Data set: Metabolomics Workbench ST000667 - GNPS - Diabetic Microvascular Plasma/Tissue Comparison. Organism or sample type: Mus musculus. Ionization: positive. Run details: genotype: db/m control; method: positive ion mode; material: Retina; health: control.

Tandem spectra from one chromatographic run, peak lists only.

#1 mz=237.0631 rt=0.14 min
{88.936, 6};{98.976, 20};{114.953, 5};{116.968, 100};{134.978, 9};{158.996, 10};{159.033, 6};{195.035, 81}

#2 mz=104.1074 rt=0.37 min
{58.064, 81};{59.072, 7};{60.080, 100}

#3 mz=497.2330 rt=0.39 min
{136.940, 100};{218.941, 62};{234.916, 42};{300.947, 23};{316.921, 95};{332.893, 18};{398.923, 35};{414.894, 4};{497.232, 77}

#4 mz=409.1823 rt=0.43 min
{112.896, 17};{114.894, 37};{136.940, 16};{138.938, 6};{176.875, 9};{210.872, 7};{212.871, 16};{212.972, 7};{234.918, 7};{266.837, 3};{308.849, 9};{310.846, 72};{310.943, 3};{311.119, 7};{311.132, 3};{348.782, 4};{409.184, 100}

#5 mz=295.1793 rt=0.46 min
{94.931, 10};{112.895, 22};{114.893, 64};{116.967, 29};{123.117, 23};{136.940, 59};{158.054, 21};{160.898, 5};{182.193, 5};{195.033, 37};{204.092, 12};{221.112, 12};{222.148, 62};{237.085, 53};{250.864, 17};{278.118, 4};{278.137, 10};{295.180, 100}

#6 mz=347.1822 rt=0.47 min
{96.926, 2};{114.891, 2};{120.967, 12};{125.097, 1};{136.944, 2};{138.975, 3};{152.047, 1};{166.951, 7};{234.047, 3};{248.956, 1};{249.031, 2};{249.055, 1};{264.887, 1};{265.119, 1};{287.003, 1};{287.076, 10};{347.183, 100}

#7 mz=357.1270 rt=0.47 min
{94.928, 11};{136.944, 11};{160.895, 9};{176.874, 35};{201.093, 41};{218.120, 12};{239.141, 7};{252.919, 26};{254.904, 26};{270.838, 11};{275.036, 15};{284.159, 39};{284.175, 8};{296.926, 100};{297.044, 30};{322.150, 27}

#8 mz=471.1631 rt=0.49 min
{59.063, 5};{59.072, 4};{94.927, 3};{112.893, 3};{114.896, 2};{136.940, 5};{176.875, 8};{192.965, 2};{232.992, 6};{234.917, 3};{254.912, 3};{277.085, 20};{372.823, 8};{373.104, 2};{373.125, 6};{373.158, 5};{453.135, 3};{471.163, 100}

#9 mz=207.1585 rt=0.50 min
{57.037, 7};{59.052, 15};{73.068, 100};{105.071, 9};{131.108, 33};{131.121, 5};{190.161, 6};{207.162, 64}

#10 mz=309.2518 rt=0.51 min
{112.895, 4};{123.118, 12};{196.043, 4};{209.125, 8};{218.129, 5};{236.164, 30};{292.203, 96};{309.254, 100}

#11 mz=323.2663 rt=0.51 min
{96.920, 3};{98.977, 2};{123.117, 13};{136.074, 2};{139.087, 2};{160.109, 2};{161.111, 3};{184.131, 5};{204.181, 3};{222.189, 5};{232.176, 5};{250.181, 34};{253.825, 2};{262.973, 2};{306.218, 11};{306.246, 2};{323.270, 100}

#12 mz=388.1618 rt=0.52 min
{105.070, 100};{106.074, 45};{121.065, 9};{122.069, 6}

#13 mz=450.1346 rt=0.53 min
{406.228, 100}

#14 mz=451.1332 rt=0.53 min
{266.841, 4};{270.945, 8};{451.132, 100}

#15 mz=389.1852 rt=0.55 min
{105.071, 62};{106.074, 30};{107.078, 6};{116.970, 14};{119.049, 2};{121.066, 6};{130.057, 3};{147.067, 2};{195.035, 34};{208.163, 3};{209.130, 3};{269.123, 5};{354.226, 4};{371.052, 7};{372.222, 9};{389.189, 100}

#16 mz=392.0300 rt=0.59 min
{235.126, 4};{318.180, 7};{374.248, 100};{374.942, 5};{375.248, 52};{376.257, 37}

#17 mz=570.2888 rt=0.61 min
{116.968, 12};{195.036, 97};{570.287, 100}

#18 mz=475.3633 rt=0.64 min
{59.063, 34};{60.067, 7};{100.112, 10};{376.260, 100};{415.210, 10};{475.365, 96}

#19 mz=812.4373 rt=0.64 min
{376.261, 13};{393.287, 6};{398.241, 100};{420.285, 36};{425.136, 37};{426.139, 36};{436.323, 6};{437.315, 17};{812.448, 18}

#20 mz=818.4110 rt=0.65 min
{119.087, 11};{281.138, 6};{387.182, 21};{404.207, 14};{415.212, 100};{432.238, 50};{818.406, 15}

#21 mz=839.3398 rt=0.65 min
{425.135, 26};{453.167, 100};{839.339, 13}

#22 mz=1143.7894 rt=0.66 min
{376.260, 59};{393.287, 100};{751.510, 29};{768.537, 86};{1143.788, 19}

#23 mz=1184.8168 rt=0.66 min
{434.313, 100};{809.565, 33};{1184.817, 14}

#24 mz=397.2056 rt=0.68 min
{119.085, 78};{149.024, 12};{176.881, 9};{216.948, 38};{254.916, 5};{256.951, 5};{256.965, 40};{274.982, 21};{277.030, 5};{354.912, 6};{379.262, 12};{379.277, 28};{380.204, 28};{380.213, 13};{380.271, 71};{397.205, 100}

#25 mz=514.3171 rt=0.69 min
{55.058, 1};{83.087, 1};{100.113, 15};{119.085, 8};{135.083, 2};{281.138, 2};{281.161, 1};{414.217, 8};{415.207, 12};{416.213, 8};{416.232, 2};{454.173, 3};{461.105, 1};{514.314, 100}

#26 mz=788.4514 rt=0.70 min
{372.229, 5};{374.248, 32};{412.193, 7};{413.318, 9};{414.213, 100};{415.217, 89};{453.167, 7};{788.460, 24}

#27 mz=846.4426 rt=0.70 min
{119.086, 11};{281.138, 6};{415.211, 100};{432.237, 49};{846.440, 21}

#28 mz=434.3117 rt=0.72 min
{59.063, 16};{119.087, 9};{120.090, 6};{121.093, 1};{135.081, 4};{136.084, 3};{282.142, 2};{283.140, 2};{374.243, 8};{376.261, 3};{417.218, 28};{434.313, 100}

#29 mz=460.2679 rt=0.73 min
{107.087, 3};{119.087, 29};{120.089, 2};{135.082, 12};{147.064, 3};{203.096, 2};{281.134, 2};{281.148, 5};{392.254, 3};{397.200, 1};{402.282, 3};{415.214, 34};{443.185, 1};{443.208, 6};{460.270, 100}

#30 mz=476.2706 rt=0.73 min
{59.064, 30};{60.064, 4};{100.114, 11};{119.087, 15};{374.930, 9};{377.267, 9};{459.224, 29};{476.266, 100}

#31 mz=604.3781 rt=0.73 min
{177.126, 19};{190.157, 6};{207.103, 19};{219.130, 2};{230.249, 5};{231.248, 9};{263.163, 45};{454.164, 12};{475.232, 8};{604.386, 100}

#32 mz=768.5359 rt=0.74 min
{376.260, 100};{393.286, 57};{453.166, 6};{454.172, 8};{751.512, 10};{768.538, 15}

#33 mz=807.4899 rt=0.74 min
{376.259, 100};{393.284, 77};{414.220, 5};{415.216, 11};{416.212, 22};{434.318, 7}

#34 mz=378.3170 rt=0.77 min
{132.104, 2};{154.931, 2};{209.124, 3};{211.115, 3};{233.153, 2};{256.965, 11};{257.967, 12};{277.181, 3};{279.099, 3};{283.194, 1};{286.274, 15};{294.171, 1};{303.189, 2};{304.188, 2};{305.239, 2};{333.250, 3};{343.233, 3};{378.321, 100}

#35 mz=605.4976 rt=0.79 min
{230.248, 100};{605.498, 87}

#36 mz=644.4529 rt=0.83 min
{230.247, 100};{450.302, 9};{644.452, 43}

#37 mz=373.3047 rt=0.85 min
{59.062, 100};{232.120, 9};{271.941, 68};{276.260, 25};{276.960, 8};{287.188, 10};{289.954, 8};{313.251, 8};{315.258, 11};{315.275, 10};{316.168, 39};{317.167, 36};{317.190, 8};{354.920, 8};{356.111, 59};{356.231, 50};{357.203, 11};{373.306, 92}

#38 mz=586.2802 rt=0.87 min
{116.968, 11};{195.035, 99};{392.257, 5};{434.261, 10};{478.316, 13};{586.280, 100}

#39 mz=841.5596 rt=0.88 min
{450.307, 100};{450.338, 4};{824.557, 11};{841.566, 62}

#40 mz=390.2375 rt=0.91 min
{57.073, 2};{116.967, 6};{117.971, 2};{195.035, 16};{196.040, 13};{232.107, 3};{260.103, 3};{276.257, 2};{288.166, 7};{288.182, 2};{305.163, 2};{306.183, 14};{316.164, 3};{329.964, 5};{349.070, 3};{372.058, 10};{372.229, 36};{390.239, 100}

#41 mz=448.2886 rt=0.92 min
{59.065, 17};{98.983, 29};{135.115, 7};{163.073, 7};{196.036, 14};{210.954, 23};{320.922, 31};{334.308, 7};{365.146, 7};{366.144, 100};{413.194, 8};{413.293, 28};{430.889, 94};{448.295, 38}

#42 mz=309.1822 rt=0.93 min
{59.062, 1};{83.086, 3};{107.088, 6};{178.922, 2};{234.103, 3};{273.128, 18};{273.258, 12};{291.234, 3};{292.198, 9};{292.225, 9};{309.179, 100}

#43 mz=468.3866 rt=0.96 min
{104.110, 7};{133.086, 8};{177.115, 7};{184.074, 100};{227.207, 16};{239.154, 8};{274.274, 9};{283.172, 75};{371.256, 18};{450.294, 32};{451.167, 32};{451.218, 14};{451.358, 6};{451.372, 18};{459.805, 8}

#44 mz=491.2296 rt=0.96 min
{59.063, 27};{283.092, 2};{368.917, 2};{392.251, 3};{431.178, 3};{446.974, 4};{491.228, 100}

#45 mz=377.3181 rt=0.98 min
{98.977, 10};{123.121, 4};{196.921, 5};{214.952, 6};{256.965, 100};{274.976, 38};{276.229, 7};{304.225, 19};{316.995, 5};{317.020, 5};{342.233, 4};{377.319, 50}

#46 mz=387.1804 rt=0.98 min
{105.071, 33};{121.066, 16};{147.063, 9};{195.033, 20};{267.059, 8};{327.081, 26};{387.185, 100}

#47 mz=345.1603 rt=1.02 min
{153.064, 5};{154.071, 9};{163.080, 5};{164.078, 8};{178.161, 7};{181.012, 8};{199.018, 5};{215.020, 6};{216.034, 11};{262.983, 14};{262.995, 4};{328.081, 100}

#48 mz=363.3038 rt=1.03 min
{81.073, 4};{123.119, 3};{160.076, 3};{164.080, 5};{166.079, 3};{198.981, 4};{242.984, 3};{257.263, 3};{290.211, 54};{300.290, 5};{301.296, 12};{302.942, 3};{318.950, 3};{346.268, 2};{363.300, 100}

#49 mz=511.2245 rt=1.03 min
{119.084, 15};{214.954, 4};{215.043, 13};{293.102, 8};{390.973, 34};{393.146, 37};{405.213, 22};{408.993, 24};{433.174, 12};{434.255, 49};{449.267, 6};{449.290, 4};{450.982, 10};{450.994, 8};{478.320, 100};{511.218, 95}

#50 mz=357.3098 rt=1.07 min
{59.063, 100};{217.019, 14};{236.931, 27};{254.150, 9};{322.235, 33};{322.276, 24};{338.958, 14};{339.222, 11};{339.311, 7};{357.307, 65}

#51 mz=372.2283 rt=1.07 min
{59.062, 20};{60.065, 1};{85.031, 2};{120.011, 1};{242.098, 2};{264.160, 3};{268.254, 2};{268.272, 2};{269.262, 7};{298.154, 2};{312.228, 2};{316.164, 4};{342.182, 7};{342.192, 1};{355.104, 13};{356.195, 5};{357.203, 9};{372.227, 100}

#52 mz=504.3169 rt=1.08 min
{133.086, 6};{238.099, 10};{239.158, 13};{354.985, 34};{407.336, 100};{424.359, 65};{424.387, 5};{464.162, 7};{504.314, 15}

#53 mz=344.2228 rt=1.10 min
{98.985, 5};{215.024, 9};{229.099, 4};{233.042, 6};{251.047, 7};{255.232, 22};{327.000, 5};{327.078, 100};{327.198, 5};{327.265, 5};{344.224, 5}

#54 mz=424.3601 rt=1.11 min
{89.060, 23};{133.085, 22};{184.069, 5};{195.033, 20};{230.250, 86};{230.265, 16};{239.152, 100};{249.888, 22};{371.165, 27};{407.277, 28};{407.309, 7};{407.339, 49};{417.432, 21};{424.358, 82}

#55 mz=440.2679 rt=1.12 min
{89.060, 4};{133.087, 14};{177.111, 16};{180.980, 21};{198.986, 13};{239.144, 5};{283.174, 16};{423.214, 13};{423.331, 100}

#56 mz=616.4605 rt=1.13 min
{89.059, 3};{133.086, 8};{217.182, 2};{273.242, 11};{274.271, 9};{338.117, 4};{338.270, 4};{358.218, 4};{453.308, 2};{456.098, 7};{459.275, 4};{556.242, 5};{557.181, 5};{574.186, 11};{599.395, 4};{599.418, 2};{599.439, 23};{616.453, 100}

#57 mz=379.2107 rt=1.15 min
{149.022, 19};{172.940, 7};{172.954, 14};{185.066, 24};{214.953, 100};{217.018, 15};{232.960, 32};{250.988, 10};{256.963, 44};{257.001, 32};{258.931, 11};{258.961, 28};{260.962, 7};{274.971, 29};{276.966, 58};{299.010, 11};{318.995, 12};{379.216, 17}

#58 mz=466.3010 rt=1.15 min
{59.064, 10};{365.144, 3};{383.158, 23};{408.249, 22};{449.262, 3};{466.297, 100}

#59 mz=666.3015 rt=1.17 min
{104.108, 3};{184.068, 2};{367.195, 15};{423.230, 2};{503.176, 4};{526.269, 2};{547.218, 6};{550.260, 10};{606.288, 34};{666.307, 100}

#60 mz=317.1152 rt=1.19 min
{98.975, 4};{154.933, 2};{196.920, 13};{196.933, 13};{212.969, 2};{214.958, 4};{256.964, 28};{257.006, 7};{274.977, 11};{299.009, 1};{300.248, 3};{300.267, 1};{317.114, 100}
